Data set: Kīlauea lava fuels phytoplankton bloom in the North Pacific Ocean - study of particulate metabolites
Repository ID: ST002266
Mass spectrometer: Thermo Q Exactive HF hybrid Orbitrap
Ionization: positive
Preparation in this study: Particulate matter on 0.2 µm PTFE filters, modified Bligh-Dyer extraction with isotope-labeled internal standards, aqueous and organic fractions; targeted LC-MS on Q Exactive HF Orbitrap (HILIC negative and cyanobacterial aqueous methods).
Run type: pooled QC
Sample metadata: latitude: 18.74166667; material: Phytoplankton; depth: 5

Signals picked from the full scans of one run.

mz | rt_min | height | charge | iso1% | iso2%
477.2931 | 13.80 | 1.0e5 | 1 | 33 | -
494.3197 | 13.80 | 8.9e4 | 1 | 32 | -
111.0206 | 13.82 | 3.6e5 | - | - | -
197.0201 | 13.86 | 3.6e4 | - | - | -
131.0351 | 13.86 | 4.0e4 | - | - | -
102.0261 | 13.87 | 3.5e4 | - | - | -
91.0296 | 13.88 | 1.3e5 | - | - | -
103.9559 | 13.89 | 2.5e5 | - | - | -
124.0412 | 13.89 | 5.3e4 | - | - | -
95.0496 | 13.89 | 4.3e4 | - | - | -
531.4082 | 13.89 | 9.0e4 | 1 | 28 | -
111.0206 | 13.91 | 3.7e5 | - | - | -
102.5328 | 13.93 | 1.6e5 | - | - | -
95.0495 | 13.93 | 3.9e4 | - | - | -
102.0414 | 13.94 | 3.6e4 | - | - | -
172.9564 | 13.98 | 2.9e5 | - | - | -
95.0496 | 13.99 | 5.0e4 | - | - | -
197.0201 | 14.00 | 3.4e4 | - | - | -
183.0099 | 14.01 | 4.0e4 | - | - | -
231.8747 | 14.02 | 1.8e5 | - | - | -
144.9932 | 14.02 | 5.6e4 | - | - | -
144.9703 | 14.02 | 5.0e4 | - | - | -
222.6103 | 14.02 | 4.2e4 | - | - | -
102.0409 | 14.02 | 4.0e4 | - | - | -
122.5561 | 14.02 | 3.6e4 | - | - | -
102.0272 | 14.02 | 3.3e4 | - | - | -
111.0205 | 14.03 | 3.5e5 | - | - | -
124.0426 | 14.04 | 5.3e4 | - | - | -
94.5460 | 14.05 | 1.5e5 | - | - | -
509.5044 | 14.05 | 8.1e4 | 1 | 32 | -
95.0495 | 14.06 | 5.3e4 | - | - | -
105.0451 | 14.09 | 1.0e5 | - | - | -
124.0412 | 14.10 | 5.1e4 | - | - | -
131.0351 | 14.11 | 3.7e4 | - | - | -
91.0296 | 14.13 | 1.3e5 | - | - | -
222.6113 | 14.13 | 4.1e4 | - | - | -
215.9833 | 14.14 | 6.8e4 | - | - | -
537.5357 | 14.14 | 5.5e4 | - | - | -
103.9559 | 14.15 | 2.5e5 | - | - | -
209.0768 | 14.16 | 3.6e4 | - | - | -
91.0296 | 14.17 | 1.3e5 | - | - | -
105.0451 | 14.17 | 1.2e5 | - | - | -
310.8625 | 14.17 | 3.3e4 | - | - | -
95.0496 | 14.18 | 4.8e4 | - | - | -
111.5222 | 14.18 | 3.8e4 | - | - | -
233.8718 | 14.20 | 1.9e5 | - | - | -
124.0414 | 14.20 | 5.2e4 | - | - | -
91.0295 | 14.21 | 1.2e5 | - | - | -
111.0205 | 14.22 | 3.5e5 | - | - | -
91.0296 | 14.24 | 1.4e5 | - | - | -
131.0350 | 14.25 | 3.9e4 | - | - | -
289.8333 | 14.26 | 8.5e4 | - | - | -
144.9937 | 14.27 | 5.0e4 | - | - | -
536.1658 | 14.29 | 2.4e5 | 1 | 36 | 23
103.9559 | 14.31 | 2.5e5 | - | - | -
95.0496 | 14.32 | 4.8e4 | - | - | -
111.0206 | 14.33 | 3.7e5 | - | - | -
92.0374 | 14.34 | 4.4e5 | - | - | -
105.0451 | 14.37 | 1.2e5 | - | - | -
105.0451 | 14.39 | 1.1e5 | - | - | -
111.0206 | 14.39 | 3.7e5 | - | - | -
698.4994 | 14.41 | 3.7e4 | - | - | -
131.0351 | 14.42 | 3.6e4 | - | - | -
111.0205 | 14.43 | 3.2e5 | - | - | -
559.5177 | 14.43 | 1.0e5 | 1 | 32 | -
582.5936 | 14.44 | 6.2e4 | 1 | 39 | -
547.3999 | 14.45 | 4.3e4 | 1 | 48 | -
222.6112 | 14.45 | 4.1e4 | - | - | -
291.8303 | 14.46 | 1.0e5 | - | - | -
132.0353 | 14.46 | 4.4e4 | - | - | -
144.9689 | 14.46 | 4.0e4 | - | - | -
95.0496 | 14.47 | 4.6e4 | - | - | -
111.0206 | 14.47 | 3.8e5 | - | - | -
205.0172 | 14.49 | 1.7e5 | - | - | -
565.5671 | 14.50 | 5.0e4 | - | - | -
144.9957 | 14.52 | 4.4e4 | - | - | -
124.0436 | 14.52 | 3.4e4 | - | - | -
111.0205 | 14.54 | 3.3e5 | - | - | -
105.0451 | 14.56 | 1.1e5 | - | - | -
111.0206 | 14.58 | 3.4e5 | - | - | -
91.0296 | 14.60 | 1.3e5 | - | - | -
111.5219 | 14.60 | 3.5e4 | - | - | -
124.0432 | 14.61 | 3.9e4 | - | - | -
144.9947 | 14.62 | 5.6e4 | - | - | -
105.0451 | 14.63 | 1.0e5 | - | - | -
520.4364 | 14.64 | 7.4e4 | 1 | 35 | -
91.0296 | 14.65 | 1.3e5 | - | - | -
512.5041 | 14.65 | 7.4e4 | 1 | 34 | -
106.0529 | 14.66 | 5.3e4 | - | - | -
293.8274 | 14.68 | 5.7e4 | - | - | -
124.0413 | 14.69 | 4.9e4 | - | - | -
111.0205 | 14.71 | 3.1e5 | - | - | -
95.0496 | 14.71 | 4.1e4 | - | - | -
131.0351 | 14.71 | 3.8e4 | - | - | -
111.5219 | 14.72 | 3.4e4 | - | - | -
91.0296 | 14.73 | 1.4e5 | - | - | -
610.1843 | 14.76 | 8.6e4 | 1 | 44 | 28
111.5221 | 14.77 | 3.5e4 | - | - | -
111.0205 | 14.78 | 3.2e5 | - | - | -
610.6250 | 14.79 | 4.5e4 | 1 | 52 | -
587.5489 | 14.80 | 8.7e4 | 1 | 42 | -
144.9962 | 14.80 | 3.8e4 | - | - | -
105.0451 | 14.81 | 1.1e5 | - | - | -
111.0206 | 14.84 | 3.5e5 | - | - | -
133.0635 | 14.86 | 3.3e4 | - | - | -
407.7477 | 14.87 | 3.8e4 | - | - | -
111.0206 | 14.89 | 3.0e5 | - | - | -
680.4806 | 14.90 | 3.0e5 | 1 | 44 | 10
708.5119 | 14.90 | 2.1e5 | 1 | 47 | 12
111.5221 | 14.90 | 3.4e4 | - | - | -
685.4360 | 14.91 | 4.0e4 | 1 | 63 | -
105.0451 | 14.91 | 1.2e5 | - | - | -
111.0206 | 14.92 | 2.9e5 | - | - | -
144.9699 | 14.93 | 4.7e4 | - | - | -
222.6127 | 14.93 | 3.5e4 | - | - | -
308.7625 | 14.94 | 4.7e4 | - | - | -
91.0296 | 14.96 | 1.3e5 | - | - | -
107.0607 | 15.00 | 3.6e4 | - | - | -
111.0205 | 15.01 | 3.1e5 | - | - | -
95.0496 | 15.01 | 3.6e4 | - | - | -
91.0296 | 15.03 | 1.4e5 | - | - | -
91.0296 | 15.05 | 1.3e5 | - | - | -
111.5220 | 15.05 | 3.7e4 | - | - | -
349.7890 | 15.09 | 4.0e4 | - | - | -
593.5983 | 15.13 | 2.2e5 | 1 | 46 | 11
91.0296 | 15.17 | 1.2e5 | - | - | -
94.5460 | 15.20 | 1.8e5 | - | - | -
105.0451 | 15.24 | 1.1e5 | - | - | -
91.0296 | 15.25 | 1.3e5 | - | - | -
540.5355 | 15.25 | 6.3e4 | 1 | 36 | -
144.9704 | 15.28 | 4.6e4 | - | - | -
750.4073 | 15.34 | 6.8e4 | 1 | 43 | 32
105.0451 | 15.37 | 1.0e5 | - | - | -
105.0451 | 15.40 | 1.2e5 | - | - | -
105.0451 | 15.43 | 1.1e5 | - | - | -
91.0296 | 15.43 | 1.4e5 | - | - | -
144.9952 | 15.48 | 4.7e4 | - | - | -
144.9676 | 15.56 | 3.8e4 | - | - | -
105.0451 | 15.58 | 1.1e5 | - | - | -
719.0582 | 15.59 | 3.8e4 | - | - | -
144.9949 | 15.59 | 5.1e4 | - | - | -
144.9961 | 15.63 | 3.6e4 | - | - | -
713.0671 | 15.68 | 1.8e5 | - | - | -
717.0612 | 15.68 | 8.6e4 | - | - | -
132.0557 | 15.68 | 3.6e4 | - | - | -
188.0617 | 15.68 | 2.2e5 | - | - | -
228.2322 | 15.68 | 1.3e5 | 1 | 19 | -
208.5750 | 15.68 | 1.3e5 | - | - | -
148.1120 | 15.68 | 1.1e5 | - | - | -
134.0965 | 15.68 | 3.9e4 | - | - | -
219.0474 | 15.68 | 3.5e4 | - | - | -
141.0004 | 15.69 | 6.5e5 | - | - | -
199.1805 | 15.69 | 2.3e5 | 1 | 14 | -
187.1263 | 15.69 | 1.8e5 | 1 | 9 | -
105.0450 | 15.69 | 1.2e5 | - | - | -
144.1384 | 15.69 | 1.2e5 | - | - | -
279.1591 | 15.69 | 1.1e5 | 1 | 18 | -
186.1853 | 15.69 | 1.0e5 | - | - | -
716.0255 | 15.69 | 9.5e4 | - | - | -
198.1853 | 15.69 | 9.0e4 | 1 | 17 | 35
199.0536 | 15.69 | 8.2e4 | - | - | -
163.1328 | 15.69 | 7.9e4 | - | - | -
180.0729 | 15.69 | 6.8e4 | - | - | -
140.1434 | 15.69 | 6.6e4 | - | - | -
182.0270 | 15.69 | 6.0e4 | - | - | -
95.0496 | 15.69 | 5.7e4 | - | - | -
128.1071 | 15.69 | 5.0e4 | - | - | -
192.1383 | 15.69 | 4.7e4 | - | - | -
178.0354 | 15.69 | 4.1e4 | - | - | -
231.1160 | 15.69 | 3.8e4 | - | - | -
133.0795 | 15.69 | 3.7e4 | - | - | -
172.1695 | 15.69 | 3.4e4 | - | - | -
196.0479 | 15.69 | 3.3e4 | - | - | -
144.9700 | 15.69 | 4.7e4 | - | - | -
214.1151 | 15.69 | 3.5e4 | - | - | -
222.6125 | 15.70 | 4.0e4 | - | - | -
213.2832 | 15.70 | 3.7e4 | - | - | -
202.1226 | 15.70 | 3.5e4 | - | - | -
188.5634 | 15.71 | 3.7e4 | - | - | -
105.0451 | 15.72 | 1.1e5 | - | - | -
95.0609 | 15.72 | 7.0e4 | - | - | -
198.8621 | 15.72 | 4.7e4 | - | - | -
142.0038 | 15.72 | 3.9e4 | - | - | -
216.0955 | 15.74 | 8.3e4 | - | - | -
715.0641 | 15.75 | 1.6e5 | - | - | -
568.5667 | 15.75 | 4.7e4 | - | - | -
95.0496 | 15.75 | 4.3e4 | - | - | -
164.9205 | 15.75 | 7.4e4 | - | - | -
105.0451 | 15.77 | 1.1e5 | - | - | -
144.9933 | 15.77 | 5.4e4 | - | - | -
152.0566 | 15.77 | 5.1e4 | - | - | -
720.0195 | 15.79 | 8.8e4 | - | - | -
111.0205 | 15.80 | 2.5e5 | - | - | -
216.0962 | 15.80 | 7.9e4 | - | - | -
340.0473 | 15.80 | 4.8e4 | - | - | -
144.9678 | 15.80 | 3.9e4 | - | - | -
343.0056 | 15.80 | 6.4e4 | - | - | -
709.0730 | 15.83 | 9.2e4 | - | - | -
722.9780 | 15.83 | 5.0e4 | - | - | -
105.0451 | 15.85 | 1.1e5 | - | - | -
91.0296 | 15.86 | 1.3e5 | - | - | -
196.8651 | 15.89 | 4.9e4 | - | - | -
718.0225 | 15.92 | 1.0e5 | - | - | -
216.0951 | 15.93 | 6.0e4 | - | - | -
105.0451 | 15.95 | 1.1e5 | - | - | -
314.7793 | 15.98 | 3.4e4 | - | - | -
114.5586 | 15.98 | 2.2e5 | - | - | -
275.8529 | 15.98 | 4.4e4 | - | - | -
115.5574 | 15.98 | 3.9e4 | - | - | -
341.0086 | 15.98 | 3.4e4 | - | - | -
336.0531 | 15.98 | 3.3e4 | - | - | -
196.0068 | 15.99 | 5.7e4 | - | - | -
345.0027 | 15.99 | 4.9e4 | - | - | -
105.0451 | 16.01 | 1.0e5 | - | - | -
722.0166 | 16.04 | 5.4e4 | - | - | -
217.8943 | 16.04 | 4.7e4 | - | - | -
182.0330 | 16.05 | 2.4e5 | - | - | -
215.8971 | 16.05 | 4.6e4 | - | - | -
184.0302 | 16.06 | 9.4e4 | 1 | 14 | -
216.0963 | 16.06 | 5.6e4 | - | - | -
105.0451 | 16.18 | 1.0e5 | - | - | -
256.8207 | 16.21 | 3.4e4 | - | - | -
711.0701 | 16.30 | 1.5e5 | - | - | -
144.9946 | 16.33 | 4.5e4 | - | - | -
224.9884 | 16.33 | 4.3e4 | - | - | -
297.9358 | 16.41 | 6.0e4 | - | - | -
105.0451 | 16.45 | 9.3e4 | - | - | -
144.9948 | 16.49 | 4.5e4 | - | - | -
354.9320 | 16.52 | 5.7e4 | - | - | -
144.9705 | 16.58 | 5.3e4 | - | - | -
144.9676 | 16.61 | 3.4e4 | - | - | -
338.0501 | 16.67 | 5.6e4 | - | - | -
198.9651 | 16.71 | 7.1e4 | - | - | -
200.9622 | 16.71 | 5.3e4 | - | - | -
144.9680 | 16.71 | 3.5e4 | - | - | -
194.0097 | 16.72 | 7.6e4 | - | - | -
248.1699 | 16.80 | 4.3e4 | - | - | -
144.9936 | 16.83 | 4.2e4 | - | - | -
179.0637 | 16.92 | 5.3e4 | - | - | -
144.9707 | 16.95 | 5.1e4 | - | - | -
144.9949 | 16.95 | 5.1e4 | - | - | -
94.5460 | 17.00 | 1.0e5 | - | - | -
250.9878 | 17.00 | 6.7e4 | - | - | -
174.1277 | 17.00 | 5.0e4 | - | - | -
104.1074 | 17.01 | 2.5e5 | - | - | -
110.0716 | 17.04 | 5.2e4 | - | - | -
144.9934 | 17.08 | 4.4e4 | - | - | -
216.0955 | 17.08 | 3.7e4 | - | - | -
94.5462 | 17.13 | 1.0e5 | - | - | -
144.9938 | 17.15 | 4.4e4 | - | - | -
94.5463 | 17.23 | 8.8e4 | - | - | -
144.9707 | 17.23 | 4.8e4 | - | - | -
281.9581 | 17.23 | 3.6e4 | - | - | -
144.9961 | 17.25 | 3.4e4 | - | - | -
144.9703 | 17.47 | 4.2e4 | - | - | -
144.9946 | 17.49 | 5.3e4 | - | - | -
110.5220 | 17.49 | 4.4e4 | - | - | -
144.8903 | 17.52 | 3.5e4 | - | - | -
94.5462 | 17.56 | 5.5e4 | - | - | -
110.5220 | 17.57 | 3.6e4 | - | - | -
94.5467 | 17.59 | 5.7e4 | - | - | -
158.1539 | 17.60 | 9.1e4 | - | - | -
169.0885 | 17.62 | 3.7e4 | - | - | -
103.9559 | 17.65 | 2.8e5 | - | - | -
94.5463 | 17.66 | 5.1e4 | - | - | -
110.5220 | 17.67 | 3.7e4 | - | - | -
94.5463 | 17.69 | 5.8e4 | - | - | -
110.5220 | 17.72 | 4.1e4 | - | - | -
724.9750 | 17.74 | 4.6e4 | - | - | -
426.2906 | 17.74 | 3.8e4 | - | - | -
398.7126 | 17.75 | 4.6e4 | - | - | -
720.9809 | 17.76 | 4.2e4 | - | - | -
94.5460 | 17.77 | 5.8e4 | - | - | -
110.5220 | 17.77 | 3.9e4 | - | - | -
162.9069 | 17.78 | 6.3e4 | - | - | -
298.7873 | 17.78 | 6.2e4 | - | - | -
138.9065 | 17.78 | 4.2e4 | - | - | -
103.9558 | 17.80 | 3.1e5 | - | - | -
173.0784 | 17.80 | 4.6e4 | - | - | -
262.9261 | 17.81 | 6.1e4 | - | - | -
203.9335 | 17.81 | 5.1e4 | - | - | -
296.7902 | 17.82 | 5.8e4 | 1 | 16 | -
396.7155 | 17.82 | 4.4e4 | - | - | -
182.8701 | 17.83 | 3.5e4 | - | - | -
136.0216 | 17.84 | 1.5e5 | - | - | -
96.9222 | 17.87 | 4.8e4 | - | - | -
190.9018 | 17.89 | 6.9e4 | - | - | -
714.0284 | 17.89 | 5.2e4 | - | - | -
110.5219 | 17.89 | 4.4e4 | - | - | -
107.9671 | 17.89 | 4.4e4 | - | - | -
180.8730 | 17.90 | 1.1e5 | - | - | -
144.9945 | 17.90 | 5.6e4 | - | - | -
218.1570 | 17.90 | 5.4e4 | - | - | -
225.1960 | 17.92 | 6.5e4 | 1 | 17 | -
200.1465 | 17.92 | 5.0e5 | 1 | 11 | 4
105.9541 | 17.92 | 1.5e5 | - | - | -
425.2873 | 17.92 | 1.2e5 | - | - | -
223.8966 | 17.92 | 7.0e4 | - | - | -
365.1359 | 17.92 | 5.7e4 | - | - | -
110.5219 | 17.92 | 3.5e4 | - | - | -
442.9309 | 17.92 | 3.4e4 | - | - | -
170.0964 | 17.93 | 2.1e5 | - | - | -
145.9792 | 17.93 | 1.6e5 | - | - | -
147.9773 | 17.93 | 6.9e4 | - | - | -
217.1046 | 17.93 | 6.6e4 | - | - | -
144.9678 | 17.93 | 4.3e4 | - | - | -
309.1308 | 17.93 | 4.2e4 | - | - | -
144.9963 | 17.93 | 4.2e4 | - | - | -
231.9284 | 17.95 | 7.4e4 | - | - | -
180.0895 | 17.98 | 1.3e5 | - | - | -
